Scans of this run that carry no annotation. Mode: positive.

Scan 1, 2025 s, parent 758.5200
mass/charge height
133.0857 7.0
149.0445 8.8
184.0730 100.0
221.0837 6.4
225.0425 5.2
227.2000 24.1
239.0941 3.7
255.2313 26.1
270.3149 3.6
281.0507 12.5
299.0613 20.6
341.0175 5.9
355.0692 10.0
359.0279 12.4
415.0359 11.6
429.0880 6.8

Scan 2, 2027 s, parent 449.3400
mass/charge height
123.1547 4.4
361.3162 3.9
375.3765 4.1
389.3521 12.5
391.4318 21.1
393.3097 23.8
403.4590 4.6
407.3915 3.6
413.3814 7.7
414.3593 3.1
417.4413 6.8
421.4503 3.3
431.3670 100.0
432.3462 8.1
433.2035 7.8

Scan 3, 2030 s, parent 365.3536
mass/charge height
109.1488 3.4
123.0130 6.5
137.1702 5.1
151.1238 4.3
155.0521 4.8
179.1766 4.7
207.2353 5.1
239.0897 4.8
253.2629 4.5
267.1791 3.8
277.2662 5.6
281.2240 4.2
289.2625 16.2
305.2859 6.6
307.2892 12.7
309.3105 3.5
319.2824 4.1
323.3457 4.5
329.3460 26.4
337.3209 3.3
347.3118 100.0
348.1744 9.1

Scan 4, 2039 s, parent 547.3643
mass/charge height
227.2250 4.7
281.1659 4.6
329.3129 5.5
341.2763 4.5
428.4471 6.6
429.3172 6.1
435.2802 5.1
443.0698 4.9
447.4556 5.3
487.5137 29.1
488.4922 4.7
489.4240 20.9
491.4348 7.7
503.4897 5.2
511.7100 6.5
512.4032 4.5
515.5332 48.6
516.9718 5.1
528.6297 11.1
529.5742 100.0
530.4675 64.0
538.7228 5.9

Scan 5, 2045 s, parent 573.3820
mass/charge height
271.3033 11.8
326.9516 9.3
440.4920 12.7
461.3884 7.7
485.4404 13.6
488.3637 8.2
499.4644 10.0
501.2269 8.4
512.7133 8.8
513.4654 21.2
515.4827 30.3
517.4357 19.0
527.3340 16.8
529.5159 9.7
537.7543 13.0
538.4158 8.2
541.4832 9.2
554.5948 20.5
555.5502 100.0
556.4890 23.3
564.3784 11.1
565.0271 9.3

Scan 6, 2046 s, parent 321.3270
mass/charge height
109.0910 7.0
135.1530 5.4
139.0856 5.5
163.1801 9.3
165.1975 5.3
167.2157 8.8
177.2198 6.0
181.1350 4.3
191.2143 5.7
193.1790 4.2
195.2497 9.5
209.1327 5.0
225.1629 6.6
237.2766 7.5
239.1671 6.2
251.2524 5.0
261.2662 8.8
263.2779 6.0
265.1783 100.0
279.2785 5.0
303.3653 97.3
304.0925 5.4

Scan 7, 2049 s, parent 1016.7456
mass/charge height
227.2112 100.0
228.0713 3.2
271.2595 5.8
359.2456 10.3
998.9026 4.5
999.9153 14.4

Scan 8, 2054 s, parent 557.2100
mass/charge height
95.0855 48.2
97.1009 8.3
109.1011 60.2
123.1165 16.7
133.0858 8.6
137.0574 4.2
165.1634 9.9
183.1741 100.0
194.1529 3.1
270.3158 4.4
271.3206 4.1
328.3120 3.7
340.0040 75.2
342.1802 3.2
405.2271 3.3
412.1864 3.4
425.2093 4.1
426.2449 3.1
476.2086 3.3
515.5554 3.0

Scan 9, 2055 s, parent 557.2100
mass/charge height
183.1461 10.6
340.0205 9.9
371.3386 3.2
497.4680 3.3
538.5196 8.9
539.6577 32.6
540.2821 100.0

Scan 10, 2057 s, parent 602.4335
mass/charge height
172.1592 6.0
369.3251 6.8
414.4385 9.8
490.4499 12.6
503.6517 9.4
515.4530 94.4
517.4565 13.2
525.4788 10.5
529.4190 6.8
539.4877 9.6
540.7529 13.7
542.4250 11.8
544.6382 13.6
545.7507 14.1
549.4736 12.7
555.6569 7.0
566.5656 7.2
567.4127 19.5
570.5877 17.7
584.3898 100.0
585.5430 79.5
594.0889 25.8

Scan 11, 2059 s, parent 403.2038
mass/charge height
286.3139 6.5
329.2912 5.6
347.1520 100.0
385.2899 14.7

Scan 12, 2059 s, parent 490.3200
mass/charge height
233.1532 3.1
234.1559 5.1
235.1594 3.1
251.1636 3.5
252.1667 6.2
253.1690 4.5
321.1249 5.5
322.1274 9.5
377.1871 35.9
378.1902 100.0
433.2489 8.8
434.2530 55.9
490.3165 15.2

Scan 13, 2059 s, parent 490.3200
mass/charge height
378.2306 7.8
433.2990 19.4
434.2845 100.0
434.8953 3.6
472.6681 5.9
473.4106 44.5

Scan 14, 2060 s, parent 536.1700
mass/charge height
149.0447 42.7
167.0552 11.5
221.0839 9.3
223.0632 9.2
239.0944 6.3
281.0508 61.7
299.0614 100.0
341.0175 8.4
344.9758 11.7
359.0281 14.4
415.0359 57.5
503.1062 12.6

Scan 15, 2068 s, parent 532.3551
mass/charge height
265.2461 7.0
309.3170 7.8
333.3489 4.9
402.3879 5.2
420.3963 16.0
444.5120 7.9
447.3763 18.5
461.4664 6.6
472.5329 28.8
473.5044 6.5
474.4597 11.2
475.5427 19.3
476.3622 80.1
478.3778 5.0
487.4560 9.6
488.4533 6.1
489.2577 7.0
496.3963 15.8
497.4895 18.9
500.5432 15.8
514.3918 100.0
515.4713 98.6

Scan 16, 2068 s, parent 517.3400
mass/charge height
227.2000 9.1
347.1399 3.4
348.1434 12.3
349.1459 12.5
403.2029 8.8
404.2062 55.3
405.2088 100.0
460.2687 16.0
461.2719 61.8
517.3345 11.0

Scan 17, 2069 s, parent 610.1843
mass/charge height
147.0652 3.4
149.0446 44.7
167.0551 14.5
221.0837 54.1
225.0425 6.5
239.0944 32.6
266.9987 11.7
268.9772 4.2
281.0508 30.1
285.0092 95.8
299.0613 47.1
326.9641 3.6
344.9757 15.9
355.0692 100.0
359.0278 3.1
400.9841 25.9
415.0359 8.0
418.9948 16.9

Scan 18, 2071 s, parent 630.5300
mass/charge height
364.3761 3.1
475.4586 8.3
476.4850 16.1
518.4678 100.0
519.4673 34.5

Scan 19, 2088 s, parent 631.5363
mass/charge height
365.3348 4.7
476.4326 6.3
477.4692 22.5
503.5146 3.2
519.4580 32.9
520.4720 100.0
614.6331 3.8

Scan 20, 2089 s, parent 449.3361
mass/charge height
123.1596 5.3
165.1828 3.3
183.1649 3.0
235.1890 6.5
273.1624 3.3
293.3189 3.5
361.2701 7.6
373.4157 6.5
376.2716 6.4
379.4135 3.8
391.3989 10.4
392.7316 5.6
393.3376 6.1
403.3127 4.5
408.4610 7.0
413.4374 8.3
430.2396 5.0
431.4572 100.0
432.3626 24.3
433.2234 3.0

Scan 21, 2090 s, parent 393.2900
mass/charge height
71.0804 7.8
113.1133 27.6
114.0776 17.6
136.1262 5.4
149.0482 62.5
150.0387 51.7
150.9951 33.9
166.9919 9.7
168.0298 11.1
169.0475 9.4
262.2309 15.9
263.2025 16.6
279.1750 21.7
280.2085 68.2
281.1883 100.0
335.3886 47.0
337.3741 7.1
351.4215 10.1
357.3882 9.5
374.4512 7.0
375.4137 87.4
376.3231 9.6

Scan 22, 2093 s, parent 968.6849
mass/charge height
227.1394 100.0
227.7532 4.5
487.3636 4.0
594.2156 10.4
951.1627 5.6
951.8163 14.5

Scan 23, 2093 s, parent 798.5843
mass/charge height
95.0686 6.0
106.0089 5.1
110.0211 6.8
120.9661 19.8
166.8227 6.7
183.7914 7.1
184.0730 100.0
207.9978 79.1
264.0446 7.2
266.7541 5.8
281.0012 5.4
323.7924 6.1
351.8825 5.6
467.2741 5.9
591.5360 11.0
655.8057 6.4
706.1989 6.3
714.1973 5.1

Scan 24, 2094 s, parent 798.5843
mass/charge height
184.0340 18.9
208.0010 19.6
385.3391 12.9
561.5627 10.8
574.4525 10.8
591.6230 40.7
613.6938 38.6
639.5085 12.7
654.5607 11.2
657.7296 29.4
666.5326 10.3
700.7386 24.8
711.8105 50.0
717.9218 13.1
735.5828 10.6
738.6207 32.0
739.6818 100.0
740.5553 14.1
755.6423 18.9
762.8721 24.0
780.6388 53.5
790.7601 14.7

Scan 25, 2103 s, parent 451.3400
mass/charge height
151.1607 4.4
169.1307 3.1
325.3218 4.2
349.2926 4.9
363.3921 3.4
391.2719 10.8
392.2472 15.7
393.3748 9.2
395.3943 5.7
405.3773 5.9
407.5024 3.4
415.4877 10.9
433.3843 100.0
434.4037 7.2

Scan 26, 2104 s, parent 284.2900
mass/charge height
177.2068 14.4
200.1376 16.7
206.2515 7.3
221.2459 6.0
222.2756 10.8
223.0879 8.2
224.1947 55.1
225.0818 6.8
238.1876 6.2
239.1605 14.5
241.1373 9.4
248.2332 20.0
249.2169 11.0
266.1977 100.0
267.2413 59.3
267.9842 5.1
269.3130 6.3
275.9266 6.6

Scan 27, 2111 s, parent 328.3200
mass/charge height
240.1986 3.8
254.2698 4.3
268.2710 3.2
298.3300 100.0
300.3284 5.5
310.3258 50.6
311.2451 7.0

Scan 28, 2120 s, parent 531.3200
mass/charge height
419.2534 9.0
475.2923 100.0
513.5087 3.0

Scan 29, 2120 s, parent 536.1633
mass/charge height
104.1069 10.1
149.0446 52.7
167.0551 15.7
184.0728 3.7
221.0836 10.6
223.0631 10.8
225.0423 3.7
239.0943 6.8
240.0987 4.1
281.0506 61.2
299.0612 100.0
326.9640 4.7
341.0171 8.1
344.9756 22.2
359.0280 15.5
415.0358 47.4

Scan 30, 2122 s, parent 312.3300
mass/charge height
311.2926 6.2
311.3158 12.5
312.1521 0.5
312.2040 0.5
312.2218 0.6
312.2537 1.0
312.2833 1.6
312.3261 100.0
312.3610 22.2

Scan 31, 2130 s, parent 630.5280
mass/charge height
475.5213 7.9
476.5344 11.4
518.5112 100.0
519.2909 4.2

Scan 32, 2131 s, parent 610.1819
mass/charge height
149.0447 16.4
167.0553 4.9
221.0839 25.8
239.0945 16.4
281.0508 12.3
285.0093 28.4
299.0613 21.9
344.9760 4.7
355.0694 100.0
400.9842 10.7
415.0358 10.8
418.9945 7.7

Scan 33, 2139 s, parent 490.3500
mass/charge height
273.1315 23.8
329.3118 5.9
434.3524 7.4
455.2990 17.7
473.4125 100.0
474.0970 4.9

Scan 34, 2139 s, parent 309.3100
mass/charge height
81.1065 15.0
111.0745 13.7
123.1582 26.9
137.1768 23.5
151.1429 28.5
155.1391 10.0
163.1432 13.4
165.1492 20.2
169.2149 9.1
183.1800 7.1
193.2068 17.2
195.1665 11.3
211.0207 11.1
221.2527 7.5
225.2305 14.8
251.2292 17.7
253.2914 15.2
263.2693 18.1
273.3014 21.3
290.6967 9.0
291.3264 100.0
292.2694 12.3

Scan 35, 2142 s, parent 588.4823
mass/charge height
397.3411 7.1
456.8213 7.4
457.4981 8.1
470.5420 7.7
484.2283 6.5
491.0709 13.8
494.7784 8.7
503.3227 10.9
511.6621 7.9
514.3454 11.4
528.3954 14.9
529.4473 7.4
530.4936 54.5
532.3181 12.3
535.1121 7.3
542.8307 13.9
544.5671 8.4
552.6868 17.5
553.4749 9.0
570.4838 100.0
571.4899 79.7
580.1356 22.6

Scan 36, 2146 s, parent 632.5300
mass/charge height
476.4501 7.8
477.4520 15.0
478.4624 8.3
518.4957 8.3
519.4915 62.4
520.4674 100.0

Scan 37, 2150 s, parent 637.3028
mass/charge height
525.2646 4.4
577.4650 6.3
579.5124 3.7
581.3459 100.0
619.6030 10.2

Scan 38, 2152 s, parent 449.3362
mass/charge height
109.1075 5.5
179.1605 3.0
193.2079 4.6
305.3170 3.3
333.3821 3.9
335.2974 5.3
336.3625 4.3
349.4122 4.6
351.3695 3.2
375.3472 6.1
376.2800 9.3
389.4103 32.3
391.4487 13.0
392.4572 3.0
393.3275 10.9
403.3790 8.9
421.4839 7.6
431.4533 100.0
432.3422 9.2
433.1614 6.6

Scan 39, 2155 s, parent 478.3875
mass/charge height
320.3363 5.9
322.3159 4.5
323.3864 14.3
348.2590 5.3
364.3174 12.7
365.3755 20.2
366.3104 13.6
381.1967 6.4
390.3282 7.8
391.4309 7.1
393.2672 4.5
415.2656 5.8
418.3131 11.4
419.3091 8.8
420.3748 14.8
422.4055 9.6
433.4937 6.5
435.2424 4.9
443.4073 15.2
459.4110 13.8
460.4287 100.0
461.4754 75.8

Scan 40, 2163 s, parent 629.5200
mass/charge height
364.3945 3.7
431.3790 19.8
461.3874 5.0
475.4802 12.9
476.4693 11.3
487.5435 8.3
517.4630 100.0
518.4501 55.5
543.5336 16.5
611.5420 3.6
615.5861 4.0

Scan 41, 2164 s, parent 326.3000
mass/charge height
97.1107 3.1
111.0965 3.2
249.3071 8.5
267.2817 100.0
268.1638 4.0
284.3532 10.3
290.3035 5.4
308.3296 10.8

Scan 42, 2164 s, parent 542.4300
mass/charge height
102.0913 5.8
123.1168 60.0
124.1201 28.7
125.1234 3.8
283.2625 10.9
284.2664 15.9
285.2695 10.7
300.2896 4.4
301.2929 4.9
302.2953 3.4
340.3207 56.9
341.3238 100.0
342.3268 99.9
367.3400 4.5
368.3427 6.4
542.4303 38.8

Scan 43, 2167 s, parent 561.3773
mass/charge height
361.3895 4.6
417.2431 4.6
429.3458 4.5
460.3264 5.7
462.4729 7.5
473.4890 6.8
475.2126 5.1
485.4323 6.5
499.2973 7.4
501.3281 26.1
502.5679 15.6
503.5086 27.6
504.4051 6.2
505.4201 6.6
515.4241 6.7
517.3961 11.6
525.5115 8.9
526.4936 5.8
529.4738 9.9
542.5314 12.9
543.5287 100.0
544.4465 20.6

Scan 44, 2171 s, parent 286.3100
mass/charge height
177.0428 28.0
198.1383 3.7
225.2349 8.1
226.1405 9.7
227.1412 5.4
228.1764 3.5
241.2484 3.2
243.0309 3.7
251.2693 3.5
254.0914 4.2
268.3379 100.0
269.1273 53.1

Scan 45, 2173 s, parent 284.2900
mass/charge height
110.0485 5.0
111.0749 5.3
178.1577 7.9
192.2089 4.8
200.1883 11.5
214.2042 5.6
223.1937 15.1
224.2442 31.2
225.1962 8.2
226.1129 7.9
227.1713 4.8
229.1611 11.6
237.2292 8.5
239.1810 6.1
240.2715 14.8
242.2721 22.6
247.2174 5.7
248.2715 29.5
249.2504 11.7
257.1593 5.6
266.2483 100.0
267.2714 52.5

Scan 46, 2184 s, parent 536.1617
mass/charge height
149.0447 50.2
167.0553 14.4
221.0840 10.1
223.0633 9.7
225.0425 3.2
239.0945 6.3
281.0509 59.0
299.0615 100.0
326.9646 4.3
341.0174 8.7
344.9759 20.7
359.0283 15.0
415.0361 45.7

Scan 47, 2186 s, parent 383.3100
mass/charge height
81.0679 6.4
95.0663 11.6
97.0976 15.2
99.1183 3.3
109.0616 12.6
111.0927 10.0
137.0796 10.0
151.1674 6.2
165.2071 4.2
179.1411 5.5
249.2520 20.1
267.2775 100.0
271.2619 4.1
285.3152 12.6
322.6955 5.8
323.3146 12.2
324.3661 4.4
327.1850 9.4
354.4197 5.0
355.4323 6.3
364.4084 9.8
365.3409 44.3

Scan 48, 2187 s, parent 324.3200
mass/charge height
95.0447 3.8
111.1007 4.5
123.0666 3.0
163.1830 3.5
198.2306 8.8
212.2518 8.4
226.2764 10.4
239.2401 3.8
240.2536 10.9
268.2379 9.8
282.3074 27.7
289.2938 46.1
306.2576 10.4
307.3145 100.0
307.9547 5.2

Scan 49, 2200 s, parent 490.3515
mass/charge height
151.1460 6.5
329.1646 15.1
378.3521 3.6
455.2654 23.0
472.5528 18.4
473.4061 100.0

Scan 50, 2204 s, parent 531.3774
mass/charge height
95.0853 3.1
109.1008 3.6
123.1165 4.1
227.0831 5.5
269.0927 3.1
292.2006 3.7
307.1085 4.6
321.1241 21.3
363.1383 7.2
377.1870 100.0
419.1974 20.2
433.2494 15.8

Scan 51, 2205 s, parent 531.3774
mass/charge height
419.2412 8.9
471.1270 3.5
473.4908 3.1
475.3116 100.0
489.2437 4.8
513.4808 24.2
514.4750 4.1

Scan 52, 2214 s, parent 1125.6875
mass/charge height
479.9895 55.3
572.4119 28.1
626.3295 50.8
706.8468 34.8
828.5237 53.1
841.3903 28.1
857.7833 39.2
901.9193 54.8
935.6456 30.8
938.0060 58.3
994.1965 40.7
995.7701 32.2
1034.8619 72.3
1039.7128 55.8
1048.6044 30.3
1051.9542 32.2
1053.2533 47.5
1065.7770 74.1
1089.6981 31.0
1095.9727 79.2
1101.7075 28.0
1117.0347 100.0

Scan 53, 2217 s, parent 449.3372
mass/charge height
109.1378 3.5
123.0384 4.7
151.1710 3.7
165.1169 3.1
309.2342 3.7
335.4045 4.0
349.3666 7.0
389.3110 13.2
391.3768 8.5
393.2098 4.1
403.4289 3.2
407.4691 4.4
413.3519 7.3
417.4009 4.9
430.5136 3.1
431.4294 100.0
432.3342 8.2
433.2414 8.9

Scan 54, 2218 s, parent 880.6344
mass/charge height
227.1923 100.0
487.3906 5.9
531.4764 3.1
862.5967 3.6
863.7030 21.2

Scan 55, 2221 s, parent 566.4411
mass/charge height
366.3715 7.1
369.4283 71.9
407.2794 8.6
439.4911 5.8
447.4193 9.1
479.2617 10.0
481.4118 12.2
492.4650 7.0
493.5583 10.5
506.5347 22.8
507.4189 10.6
508.4992 12.8
509.4136 9.0
511.4279 12.5
520.6664 6.5
523.3929 8.8
530.4542 12.2
531.4692 16.6
534.5023 20.2
548.5518 92.3
549.5865 100.0
550.2646 6.7

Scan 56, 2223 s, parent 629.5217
mass/charge height
363.2737 1.4
431.3364 18.5
461.3343 2.5
475.3987 7.1
487.3988 2.7
517.3970 35.8
543.4610 7.9
557.4771 1.1
614.4977 1.9
629.5213 100.0

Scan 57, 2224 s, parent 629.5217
mass/charge height
364.3113 3.5
431.3836 19.8
461.3970 5.0
475.4548 5.4
487.4782 7.2
517.4468 100.0
518.2004 4.2
543.4730 16.1

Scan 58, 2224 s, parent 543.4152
mass/charge height
225.0666 6.2
281.1298 23.2
347.1768 4.9
375.1728 4.8
431.2339 78.0
431.3387 9.9
487.2964 100.0

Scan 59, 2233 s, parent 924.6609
mass/charge height
171.1378 15.7
227.2003 100.0
283.2630 16.1

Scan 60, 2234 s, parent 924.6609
mass/charge height
227.1281 100.0
255.2246 3.7
283.2561 30.7
906.4493 6.1
907.6356 21.0

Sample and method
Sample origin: Homo sapiens
Instrument: LTQ Orbitrap Velos
Preparation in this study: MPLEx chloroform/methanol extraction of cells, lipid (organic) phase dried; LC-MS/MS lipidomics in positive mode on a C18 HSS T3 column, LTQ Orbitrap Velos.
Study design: Lipidomics of primary human lung fibroblasts infected with recombinant MERS coronavirus (icMERS-CoV) or mock-infected, sampled over a 0 to 48 h time course. The design aims to capture host lipid responses to infection.
This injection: treatment: icMERS-CoV infection; time: 24 h; material: primary lung fibroblasts; method: lipidomics LC-MS/MS, HSST3 column, positive mode
Title: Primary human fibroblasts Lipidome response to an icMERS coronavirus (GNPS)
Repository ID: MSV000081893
